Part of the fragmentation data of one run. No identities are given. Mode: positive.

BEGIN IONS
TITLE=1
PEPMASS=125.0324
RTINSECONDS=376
99.998 51
125.031 999
END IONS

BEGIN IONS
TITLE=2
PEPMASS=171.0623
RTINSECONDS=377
128.080 392
135.071 48
146.983 503
148.932 248
148.976 999
153.979 512
156.125 232
156.185 104
171.061 344
END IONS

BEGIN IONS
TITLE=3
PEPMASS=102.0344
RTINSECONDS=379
79.017 999
88.024 599
100.030 576
END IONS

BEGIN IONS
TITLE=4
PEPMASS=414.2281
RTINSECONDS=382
90.979 529
119.083 999
135.080 435
160.125 461
189.128 265
197.132 487
263.132 384
273.013 444
277.774 316
278.948 384
302.152 307
312.871 401
316.942 341
324.912 367
325.938 359
352.037 487
354.278 307
361.828 230
370.899 359
372.889 384
373.980 316
395.257 196
END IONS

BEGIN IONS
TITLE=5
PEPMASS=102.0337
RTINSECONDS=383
77.870 220
79.017 922
88.025 722
91.025 420
94.896 92
97.030 999
97.076 128
100.092 102
END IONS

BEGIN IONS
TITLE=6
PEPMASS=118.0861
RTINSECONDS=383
99.949 115
118.086 999
END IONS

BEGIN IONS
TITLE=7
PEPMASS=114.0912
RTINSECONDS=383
86.254 170
91.543 290
114.089 999
END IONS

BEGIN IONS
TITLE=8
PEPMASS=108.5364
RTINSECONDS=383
96.006 191
98.014 210
98.513 999
98.770 48
101.559 83
107.026 191
END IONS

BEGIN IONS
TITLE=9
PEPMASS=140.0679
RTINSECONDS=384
80.951 173
84.958 322
116.964 192
140.069 999
END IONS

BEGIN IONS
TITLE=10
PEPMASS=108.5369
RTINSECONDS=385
87.004 784
91.068 999
95.857 392
96.009 670
103.023 228
END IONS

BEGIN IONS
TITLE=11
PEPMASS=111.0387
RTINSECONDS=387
79.018 788
87.004 999
92.941 384
97.027 567
99.013 913
102.038 730
106.033 519
108.854 96
109.030 173
109.047 115
111.038 547
END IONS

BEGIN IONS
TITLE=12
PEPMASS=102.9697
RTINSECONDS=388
79.013 433
85.027 588
88.024 910
97.026 999
END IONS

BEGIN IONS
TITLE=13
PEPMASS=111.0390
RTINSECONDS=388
75.880 265
88.027 496
90.894 182
97.029 999
99.015 615
100.020 524
100.036 461
END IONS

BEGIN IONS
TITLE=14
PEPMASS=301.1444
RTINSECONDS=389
107.085 273
134.013 105
171.031 228
249.260 131
255.933 157
266.143 284
301.143 999
END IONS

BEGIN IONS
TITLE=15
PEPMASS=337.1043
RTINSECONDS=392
80.946 335
95.086 493
140.065 386
200.949 240
233.917 316
236.925 259
261.072 228
263.964 291
272.961 272
278.894 278
296.949 247
317.200 139
318.845 133
334.281 158
335.186 367
337.109 999
END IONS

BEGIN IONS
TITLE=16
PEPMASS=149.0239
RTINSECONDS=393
130.966 278
149.023 999
END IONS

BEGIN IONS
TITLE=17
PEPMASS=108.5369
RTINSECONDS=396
97.513 456
98.012 403
98.511 999
106.518 482
END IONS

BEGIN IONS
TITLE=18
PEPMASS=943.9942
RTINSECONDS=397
226.962 230
311.052 123
327.990 301
387.180 198
510.692 147
535.129 147
556.647 127
559.309 218
575.843 178
605.085 163
612.767 131
618.064 178
629.692 155
687.064 123
717.736 218
726.272 166
750.689 214
753.655 155
769.763 143
807.991 222
821.103 159
843.181 147
869.011 202
876.176 198
876.864 182
896.916 170
933.716 170
943.998 999
END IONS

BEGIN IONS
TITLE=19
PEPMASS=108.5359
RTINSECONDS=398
90.945 189
97.513 398
97.989 223
98.512 999
99.514 383
99.613 175
100.510 310
107.015 286
END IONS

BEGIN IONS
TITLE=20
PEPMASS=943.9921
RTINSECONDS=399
228.128 247
236.173 217
292.074 136
347.008 213
349.951 183
386.121 183
387.975 183
406.721 145
409.235 187
422.683 208
433.198 136
498.772 153
525.101 251
529.940 149
547.008 166
566.904 183
587.050 162
600.093 162
635.006 149
687.600 289
700.794 162
741.902 162
757.978 166
774.547 268
839.743 162
854.672 183
903.255 259
943.987 999
END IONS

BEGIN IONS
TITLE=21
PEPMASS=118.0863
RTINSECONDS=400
84.215 144
118.086 999
END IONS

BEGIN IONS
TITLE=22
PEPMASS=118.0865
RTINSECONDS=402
86.339 277
118.087 999
END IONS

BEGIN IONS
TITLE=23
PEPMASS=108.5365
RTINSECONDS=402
87.000 999
96.012 949
99.026 162
END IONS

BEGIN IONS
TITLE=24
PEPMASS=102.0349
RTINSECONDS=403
79.018 823
88.024 999
97.029 206
100.032 511
END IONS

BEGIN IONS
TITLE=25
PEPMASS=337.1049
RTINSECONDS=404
168.039 214
218.897 200
220.002 112
249.181 307
294.143 219
302.006 68
319.182 253
321.278 190
335.194 253
337.107 999
END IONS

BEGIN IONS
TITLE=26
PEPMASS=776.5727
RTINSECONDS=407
133.082 218
266.883 244
269.024 218
301.271 186
306.932 175
338.931 213
398.207 64
412.846 229
415.950 170
416.461 154
417.744 282
434.818 319
463.249 292
511.101 239
565.155 298
571.239 90
591.084 292
618.321 213
624.719 271
641.430 170
658.540 128
661.927 234
722.938 218
759.553 213
760.558 266
769.791 170
776.568 999
END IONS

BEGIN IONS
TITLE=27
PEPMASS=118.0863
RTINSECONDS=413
77.369 33
112.520 258
118.086 999
END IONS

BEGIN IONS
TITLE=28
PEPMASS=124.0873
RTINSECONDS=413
90.527 557
106.943 303
124.087 999
END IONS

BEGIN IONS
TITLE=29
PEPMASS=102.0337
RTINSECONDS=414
79.018 570
88.024 943
91.029 570
96.995 443
97.027 999
END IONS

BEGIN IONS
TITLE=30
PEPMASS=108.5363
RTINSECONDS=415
90.949 475
96.011 340
98.512 999
END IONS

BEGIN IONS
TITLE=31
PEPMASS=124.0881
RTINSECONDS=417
89.939 275
99.530 336
102.209 145
124.088 999
END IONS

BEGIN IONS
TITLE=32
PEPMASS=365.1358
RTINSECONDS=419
117.086 101
184.985 280
247.143 410
259.049 251
294.863 431
315.990 345
346.793 338
347.894 266
349.327 244
361.998 43
363.213 280
363.308 266
365.135 999
END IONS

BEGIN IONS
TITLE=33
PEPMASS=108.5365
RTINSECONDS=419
87.006 784
88.006 999
90.949 531
96.009 557
98.012 367
98.026 506
99.032 240
END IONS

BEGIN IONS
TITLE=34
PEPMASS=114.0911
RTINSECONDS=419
114.091 999
END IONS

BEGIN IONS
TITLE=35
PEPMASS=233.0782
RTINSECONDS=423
151.075 327
162.101 281
187.829 39
188.080 261
203.249 438
209.063 78
210.964 327
233.075 999
END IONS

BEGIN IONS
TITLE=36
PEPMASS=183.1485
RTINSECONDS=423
85.099 907
89.943 504
113.967 449
141.956 422
147.046 678
159.973 999
161.969 586
162.058 623
165.088 422
END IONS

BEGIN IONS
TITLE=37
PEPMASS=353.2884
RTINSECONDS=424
117.076 400
158.965 430
183.113 519
216.925 999
250.942 589
307.012 480
308.253 440
313.061 649
317.285 180
335.288 470
349.308 420
END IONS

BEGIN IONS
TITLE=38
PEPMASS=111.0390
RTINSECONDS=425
87.013 674
88.025 999
100.122 629
END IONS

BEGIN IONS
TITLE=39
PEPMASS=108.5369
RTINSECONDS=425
90.951 854
96.010 999
98.011 741
98.058 403
END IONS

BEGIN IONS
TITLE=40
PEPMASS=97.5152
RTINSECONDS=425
87.000 999
91.391 355
96.007 384
END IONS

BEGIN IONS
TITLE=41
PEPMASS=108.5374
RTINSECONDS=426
87.004 999
89.510 495
96.009 580
98.512 589
98.531 760
END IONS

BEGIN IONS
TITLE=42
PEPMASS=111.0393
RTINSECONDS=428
88.282 390
98.511 999
99.019 361
100.629 184
100.709 156
107.015 503
END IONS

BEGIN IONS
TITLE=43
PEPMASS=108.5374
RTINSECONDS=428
87.004 999
89.508 463
97.515 720
98.014 507
98.514 514
98.592 242
98.811 191
107.020 588
END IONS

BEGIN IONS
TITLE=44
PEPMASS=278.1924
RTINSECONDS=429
82.945 999
97.991 360
118.985 418
149.024 434
166.920 123
174.879 450
177.185 188
210.904 254
212.854 311
233.138 426
234.130 106
END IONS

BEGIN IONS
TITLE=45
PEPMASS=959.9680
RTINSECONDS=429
134.948 208
249.904 254
296.104 271
332.854 231
333.202 260
380.796 312
405.828 433
540.814 323
544.797 254
587.045 237
599.713 248
641.984 225
648.872 237
667.688 266
670.763 243
713.598 271
721.437 335
743.820 185
758.591 202
759.068 271
802.925 214
860.406 271
871.821 329
893.817 277
913.321 260
914.102 179
958.000 456
959.966 999
END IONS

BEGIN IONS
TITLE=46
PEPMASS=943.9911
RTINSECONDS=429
265.974 286
294.865 277
302.864 206
312.252 164
340.917 155
348.814 192
419.285 220
434.888 174
448.984 216
468.789 211
485.686 202
522.607 160
529.177 183
578.761 202
579.699 183
658.856 216
723.980 216
752.678 188
830.798 206
866.704 178
878.584 225
878.938 183
896.332 206
900.975 206
902.611 155
912.588 225
915.635 169
943.986 999
END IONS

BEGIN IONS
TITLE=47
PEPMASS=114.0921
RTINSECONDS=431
113.098 171
114.026 233
114.064 145
114.092 999
114.120 47
END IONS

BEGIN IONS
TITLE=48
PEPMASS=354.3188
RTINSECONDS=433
80.947 703
95.015 703
131.090 749
139.079 718
140.072 843
177.108 375
195.030 234
213.139 765
216.938 999
218.933 843
233.042 749
240.916 734
250.901 718
260.004 999
291.086 937
308.767 359
313.201 531
315.895 703
331.307 656
332.299 624
354.318 734
END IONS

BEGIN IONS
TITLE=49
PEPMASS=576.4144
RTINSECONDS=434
158.972 259
228.975 92
252.888 32
273.108 324
273.181 221
325.865 157
326.982 221
373.172 173
402.781 140
409.138 189
437.083 270
469.146 248
489.122 200
516.991 54
518.077 108
533.052 227
551.219 292
556.178 162
567.880 76
573.464 211
574.298 140
574.393 178
576.409 999
END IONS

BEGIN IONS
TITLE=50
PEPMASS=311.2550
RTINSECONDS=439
158.962 190
167.146 295
167.959 290
253.021 243
254.297 295
262.713 262
270.169 209
275.918 176
298.149 57
309.137 328
311.259 999
END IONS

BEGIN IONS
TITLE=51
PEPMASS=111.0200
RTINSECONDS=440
77.997 460
87.004 475
90.007 559
90.115 298
91.027 404
97.007 460
98.967 276
99.012 999
107.899 269
111.019 383
END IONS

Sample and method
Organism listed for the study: Homo sapiens
Instrument: maXis
Study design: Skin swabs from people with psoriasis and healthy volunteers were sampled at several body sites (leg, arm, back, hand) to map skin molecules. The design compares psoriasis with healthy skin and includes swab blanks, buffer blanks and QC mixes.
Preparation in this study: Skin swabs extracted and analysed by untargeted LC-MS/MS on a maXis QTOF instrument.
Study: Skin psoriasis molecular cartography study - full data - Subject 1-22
